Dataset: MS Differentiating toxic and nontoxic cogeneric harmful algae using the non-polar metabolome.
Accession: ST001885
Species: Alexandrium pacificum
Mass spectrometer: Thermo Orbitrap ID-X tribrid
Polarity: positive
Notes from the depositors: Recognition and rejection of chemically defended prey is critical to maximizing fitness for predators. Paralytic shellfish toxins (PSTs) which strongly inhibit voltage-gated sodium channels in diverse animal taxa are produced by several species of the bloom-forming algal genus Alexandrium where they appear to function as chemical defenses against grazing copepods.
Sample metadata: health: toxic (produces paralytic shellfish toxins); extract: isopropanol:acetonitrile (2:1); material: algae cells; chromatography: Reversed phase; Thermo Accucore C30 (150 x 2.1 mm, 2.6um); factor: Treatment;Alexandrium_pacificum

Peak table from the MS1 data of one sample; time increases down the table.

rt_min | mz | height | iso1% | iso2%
0.94 | 456.259 | 3.6e6 | - | -
0.94 | 384.238 | 2.7e6 | - | -
0.94 | 370.222 | 2.3e6 | - | -
0.94 | 616.333 | 2.1e6 | - | -
0.94 | 347.226 | 1.9e6 | - | -
0.94 | 620.364 | 1.8e6 | - | -
0.94 | 401.253 | 1.8e6 | - | -
0.94 | 426.249 | 1.5e6 | - | -
0.94 | 465.246 | 1.2e6 | - | -
0.94 | 453.248 | 1.2e6 | - | -
0.95 | 257.175 | 4.6e6 | - | -
0.95 | 221.154 | 4.5e6 | - | -
0.95 | 380.228 | 3.6e6 | - | -
0.95 | 239.164 | 3.2e6 | - | -
0.95 | 288.217 | 3.2e6 | - | -
0.95 | 514.301 | 3.2e6 | 48 | -
0.95 | 247.169 | 2.7e6 | - | -
0.95 | 550.322 | 2.1e6 | - | -
0.95 | 332.243 | 1.6e6 | - | -
0.95 | 302.233 | 1.5e6 | - | -
0.95 | 507.299 | 1.4e6 | - | -
0.95 | 287.185 | 1.2e6 | - | -
0.95 | 480.280 | 1.2e6 | - | -
0.95 | 249.185 | 1.2e6 | - | -
0.95 | 193.159 | 1.2e6 | - | -
0.95 | 370.259 | 3.1e6 | - | -
0.95 | 304.212 | 2.2e6 | - | -
0.95 | 408.259 | 2.0e6 | - | -
0.95 | 217.159 | 1.4e6 | - | -
0.95 | 622.343 | 1.4e6 | - | -
0.95 | 656.364 | 1.1e6 | - | -
0.95 | 473.274 | 1.1e6 | - | -
0.96 | 530.296 | 4.9e6 | - | -
0.96 | 486.306 | 4.4e6 | - | -
0.96 | 434.275 | 4.4e6 | 24 | -
0.96 | 265.180 | 4.2e6 | - | -
0.96 | 520.312 | 3.7e6 | 30 | -
0.96 | 602.354 | 3.3e6 | 33 | -
0.96 | 470.275 | 3.1e6 | - | -
0.96 | 604.333 | 3.0e6 | - | -
0.96 | 362.254 | 2.6e6 | - | -
0.96 | 462.306 | 2.5e6 | - | -
0.96 | 586.322 | 2.3e6 | - | -
0.96 | 398.254 | 2.2e6 | - | -
0.96 | 365.232 | 2.1e6 | - | -
0.96 | 634.343 | 2.1e6 | - | -
0.96 | 412.269 | 2.0e6 | - | -
0.96 | 413.253 | 1.9e6 | - | -
0.96 | 455.264 | 1.9e6 | - | -
0.96 | 369.191 | 1.9e6 | - | -
0.96 | 600.338 | 1.8e6 | - | -
0.96 | 439.269 | 1.8e6 | - | -
0.96 | 425.253 | 1.8e6 | - | -
0.96 | 291.196 | 1.8e6 | - | -
0.96 | 492.317 | 1.7e6 | - | -
0.96 | 423.238 | 1.4e6 | - | -
0.96 | 457.299 | 1.3e6 | - | -
0.96 | 376.269 | 1.3e6 | - | -
0.96 | 628.333 | 1.2e6 | - | -
0.96 | 636.359 | 1.1e6 | - | -
0.96 | 349.200 | 1.1e6 | - | -
0.96 | 553.262 | 1.1e6 | - | -
0.96 | 575.326 | 1.0e6 | - | -
0.96 | 468.259 | 1.0e6 | - | -
0.97 | 506.296 | 4.8e6 | - | -
0.97 | 329.196 | 4.8e6 | - | -
0.97 | 500.285 | 4.7e6 | - | -
0.97 | 339.217 | 4.5e6 | 29 | -
0.97 | 428.264 | 4.5e6 | 27 | -
0.97 | 369.227 | 4.4e6 | - | -
0.97 | 399.238 | 4.0e6 | - | -
0.97 | 504.317 | 3.9e6 | 32 | -
0.97 | 588.338 | 3.3e6 | - | -
0.97 | 353.232 | 3.3e6 | - | -
0.97 | 576.338 | 3.3e6 | 31 | -
0.97 | 618.348 | 3.2e6 | - | -
0.97 | 381.227 | 3.0e6 | - | -
0.97 | 606.348 | 2.7e6 | - | -
0.97 | 630.348 | 2.3e6 | - | -
0.97 | 475.273 | 2.2e6 | - | -
0.97 | 662.375 | 1.9e6 | - | -
0.97 | 512.285 | 1.9e6 | - | -
0.97 | 464.285 | 1.8e6 | - | -
0.97 | 445.299 | 1.8e6 | - | -
0.97 | 564.338 | 1.8e6 | - | -
0.97 | 556.312 | 1.7e6 | - | -
0.97 | 441.248 | 1.7e6 | - | -
0.97 | 526.301 | 1.6e6 | - | -
0.97 | 660.359 | 1.6e6 | - | -
0.97 | 373.241 | 1.6e6 | - | -
0.97 | 427.269 | 1.6e6 | - | -
0.97 | 387.238 | 1.6e6 | - | -
0.97 | 646.343 | 1.5e6 | - | -
0.97 | 415.252 | 1.5e6 | - | -
0.97 | 614.353 | 1.5e6 | - | -
0.97 | 690.406 | 1.4e6 | - | -
0.97 | 674.375 | 1.4e6 | - | -
0.97 | 608.328 | 1.4e6 | - | -
0.97 | 443.283 | 1.3e6 | - | -
0.97 | 409.222 | 1.2e6 | - | -
0.97 | 506.332 | 1.2e6 | - | -
0.97 | 704.422 | 1.2e6 | - | -
0.97 | 676.354 | 1.2e6 | - | -
0.97 | 692.385 | 1.1e6 | - | -
0.97 | 349.237 | 1.1e6 | - | -
0.97 | 384.246 | 9.8e5 | - | -
0.97 | 551.283 | 9.5e5 | - | -
0.98 | 628.369 | 1.6e6 | - | -
0.98 | 678.370 | 1.2e6 | - | -
0.98 | 477.246 | 1.1e6 | - | -
0.98 | 453.285 | 8.7e5 | - | -
0.99 | 448.290 | 3.5e6 | - | -
0.99 | 431.283 | 2.0e6 | - | -
0.99 | 644.364 | 1.7e6 | - | -
0.99 | 479.262 | 1.1e6 | - | -
0.99 | 748.412 | 9.5e5 | - | -
1.00 | 528.317 | 3.2e6 | - | -
1.00 | 286.238 | 2.3e6 | - | -
1.00 | 261.185 | 1.9e6 | - | -
1.00 | 440.264 | 1.4e6 | - | -
1.00 | 561.346 | 1.2e6 | - | -
1.00 | 700.390 | 9.3e5 | - | -
1.00 | 499.290 | 8.7e5 | - | -
1.01 | 235.169 | 4.9e6 | - | -
1.01 | 279.196 | 4.6e6 | - | -
1.01 | 558.327 | 3.8e6 | - | -
1.01 | 363.220 | 3.4e6 | - | -
1.01 | 343.188 | 3.3e6 | - | -
1.01 | 478.301 | 2.7e6 | - | -
1.01 | 395.243 | 1.8e6 | - | -
1.01 | 318.227 | 1.6e6 | - | -
1.01 | 329.232 | 1.3e6 | - | -
1.01 | 433.299 | 1.1e6 | - | -
1.02 | 384.274 | 3.7e6 | - | -
1.02 | 564.301 | 2.4e6 | - | -
1.02 | 632.364 | 2.3e6 | - | -
1.02 | 616.369 | 2.1e6 | - | -
1.02 | 385.258 | 2.1e6 | - | -
1.02 | 536.307 | 1.9e6 | - | -
1.02 | 421.220 | 1.8e6 | - | -
1.02 | 457.280 | 1.8e6 | - | -
1.02 | 390.285 | 1.5e6 | - | -
1.02 | 531.336 | 1.5e6 | - | -
1.02 | 305.211 | 1.4e6 | - | -
1.02 | 319.188 | 1.3e6 | - | -
1.02 | 662.411 | 1.2e6 | - | -
1.02 | 207.174 | 1.1e6 | - | -
1.02 | 521.272 | 1.0e6 | - | -
1.02 | 702.370 | 8.7e5 | - | -
1.03 | 442.280 | 4.3e6 | - | -
1.03 | 572.343 | 3.2e6 | 35 | -
1.03 | 316.248 | 2.7e6 | - | -
1.03 | 476.322 | 2.3e6 | - | -
1.03 | 570.327 | 1.8e6 | - | -
1.03 | 463.267 | 1.2e6 | - | -
1.03 | 704.385 | 1.2e6 | - | -
1.03 | 702.406 | 1.2e6 | - | -
1.03 | 688.390 | 1.2e6 | - | -
1.03 | 537.303 | 1.2e6 | - | -
1.03 | 595.309 | 1.0e6 | - | -
1.03 | 363.214 | 1.0e6 | - | -
1.03 | 664.390 | 1.0e6 | - | -
1.03 | 587.362 | 9.2e5 | - | -
1.03 | 720.417 | 8.9e5 | - | -
1.03 | 686.375 | 8.8e5 | - | -
1.03 | 497.274 | 8.5e5 | - | -
1.04 | 590.353 | 2.7e6 | 41 | -
1.04 | 542.332 | 2.6e6 | 30 | -
1.04 | 417.268 | 2.4e6 | - | -
1.04 | 646.380 | 2.2e6 | 38 | -
1.04 | 658.380 | 1.6e6 | - | -
1.04 | 592.369 | 1.4e6 | - | -
1.04 | 482.311 | 1.3e6 | - | -
1.04 | 454.280 | 1.2e6 | - | -
1.04 | 410.221 | 1.1e6 | - | -
1.04 | 405.225 | 1.1e6 | - | -
1.04 | 468.296 | 9.8e5 | - | -
1.04 | 589.377 | 8.2e5 | - | -
1.04 | 501.306 | 7.9e5 | - | -
1.04 | 407.241 | 7.4e5 | - | -
1.05 | 414.285 | 4.8e6 | - | -
1.05 | 460.327 | 3.0e6 | - | -
1.05 | 293.211 | 2.9e6 | - | -
1.05 | 441.285 | 2.2e6 | - | -
1.05 | 660.395 | 1.9e6 | - | -
1.05 | 312.225 | 1.6e6 | - | -
1.05 | 487.310 | 1.5e6 | - | -
1.05 | 718.401 | 1.1e6 | - | -
1.05 | 401.217 | 9.9e5 | - | -
1.05 | 559.331 | 9.3e5 | - | -
1.05 | 507.299 | 8.9e5 | - | -
1.05 | 535.288 | 8.6e5 | - | -
1.05 | 377.230 | 8.1e5 | - | -
1.06 | 530.332 | 4.3e6 | - | -
1.06 | 498.306 | 1.9e6 | - | -
1.06 | 676.390 | 1.4e6 | - | -
1.06 | 191.179 | 1.1e6 | - | -
1.06 | 642.348 | 1.0e6 | - | -
1.06 | 658.343 | 7.6e5 | - | -
1.06 | 193.122 | 7.5e5 | - | -
